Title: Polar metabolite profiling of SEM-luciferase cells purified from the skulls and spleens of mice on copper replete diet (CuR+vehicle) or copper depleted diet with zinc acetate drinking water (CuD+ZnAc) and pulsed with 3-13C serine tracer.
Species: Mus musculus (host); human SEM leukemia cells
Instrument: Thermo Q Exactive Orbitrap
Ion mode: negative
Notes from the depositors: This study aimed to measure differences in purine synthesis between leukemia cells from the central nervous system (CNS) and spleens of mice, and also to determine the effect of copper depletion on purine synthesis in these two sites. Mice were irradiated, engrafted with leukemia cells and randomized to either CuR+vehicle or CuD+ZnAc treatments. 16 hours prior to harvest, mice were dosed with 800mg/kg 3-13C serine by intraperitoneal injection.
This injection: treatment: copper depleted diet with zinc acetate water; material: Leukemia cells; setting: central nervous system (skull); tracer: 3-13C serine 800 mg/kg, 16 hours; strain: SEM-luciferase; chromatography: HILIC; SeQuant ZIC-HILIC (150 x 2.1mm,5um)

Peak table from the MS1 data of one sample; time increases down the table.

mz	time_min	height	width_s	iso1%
217.036	8.72	1.1e6	18	-
157.524	8.72	1.1e6	11	-
273.093	8.72	8.4e5	17	-
679.189	8.72	7.6e5	9	-
125.007	8.72	5.6e5	33	-
116.983	8.72	5.0e5	10	-
305.052	8.74	3.2e6	24	-
717.193	8.74	3.0e6	14	-
152.060	8.74	3.0e6	11	-
323.063	8.74	2.9e6	33	-
157.025	8.74	2.3e6	11	-
409.100	8.74	2.1e6	29	-
322.079	8.74	1.9e6	14	-
528.109	8.74	1.9e6	9	-
229.959	8.74	1.4e6	22	-
643.174	8.74	1.4e6	9	-
148.053	8.74	1.4e6	9	-
128.040	8.74	1.2e6	8	-
353.010	8.74	1.2e6	11	-
426.939	8.74	1.1e6	15	-
580.066	8.74	1.1e6	7	-
185.987	8.74	1.1e6	16	-
201.021	8.74	1.1e6	13	-
476.166	8.74	9.9e5	6	-
361.049	8.74	8.9e5	9	-
144.002	8.74	5.8e5	11	-
152.036	8.74	5.8e5	11	-
168.028	8.76	3.4e6	17	-
218.036	8.76	3.0e6	17	-
688.215	8.76	2.5e6	8	-
185.969	8.76	1.9e6	21	-
159.030	8.76	1.4e6	49	-
98.967	8.76	1.4e6	61	-
225.065	8.76	1.3e6	13	-
573.149	8.78	3.7e6	10	22
550.118	8.78	1.6e6	15	-
385.126	8.78	1.3e6	17	-
114.056	8.78	1.1e6	162	-
461.076	8.78	1.1e6	21	-
280.036	8.78	1.1e6	18	-
659.234	8.78	1.1e6	7	-
257.091	8.78	9.8e5	10	-
177.041	8.78	9.6e5	14	-
383.084	8.78	9.5e5	10	-
108.043	8.78	7.0e5	13	-
98.025	8.78	5.5e5	41	-
213.017	8.80	9.2e5	13	-
226.997	8.80	7.7e5	18	-
86.025	8.80	4.9e5	25	-
122.985	8.82	2.3e6	19	-
535.028	8.82	2.2e6	19	-
152.012	8.82	1.8e6	22	-
412.064	8.82	1.2e6	14	-
228.065	8.82	1.2e6	11	-
278.999	8.82	8.4e5	19	-
95.962	8.82	8.4e5	17	-
546.128	8.82	6.5e5	8	-
429.106	8.82	6.0e5	8	-
154.028	8.82	5.3e5	14	-
376.042	8.84	1.9e6	19	-
197.977	8.84	1.5e6	13	-
142.051	8.84	1.1e6	24	-
118.051	8.84	1.1e6	30	-
381.982	8.84	1.1e6	22	-
308.063	8.84	1.0e6	9	-
514.138	8.84	9.6e5	18	-
343.126	8.84	4.3e5	8	-
315.097	8.86	2.3e6	9	-
491.129	8.86	2.1e6	8	-
267.072	8.86	1.5e6	39	-
183.063	8.86	1.2e6	21	-
130.051	8.86	1.2e6	15	-
261.062	8.86	1.1e6	36	-
351.094	8.86	1.0e6	13	-
127.999	8.86	1.0e6	5	-
817.119	8.86	8.4e5	11	-
116.072	8.86	8.2e5	18	-
220.033	8.86	8.0e5	18	-
307.990	8.86	7.7e5	17	-
350.074	8.86	7.5e5	10	-
389.145	8.86	6.6e5	7	-
407.084	8.86	6.4e5	6	-
100.012	8.86	4.0e5	9	-
301.066	8.87	1.4e6	8	-
330.045	8.87	1.3e6	13	-
343.092	8.87	1.1e6	9	-
333.078	8.87	1.0e6	24	-
135.945	8.87	1.0e6	38	-
136.040	8.87	8.5e5	15	-
154.063	8.87	7.2e5	19	-
143.047	8.87	5.2e5	9	-
102.020	8.87	5.2e5	17	-
901.185	8.87	4.7e5	6	-
427.126	8.87	4.5e5	8	-
207.030	8.87	4.1e5	7	-
357.155	8.89	2.3e6	13	-
401.017	8.89	2.1e6	15	-
353.055	8.89	1.0e6	17	-
306.050	8.89	9.4e5	13	-
869.191	8.89	8.5e5	10	-
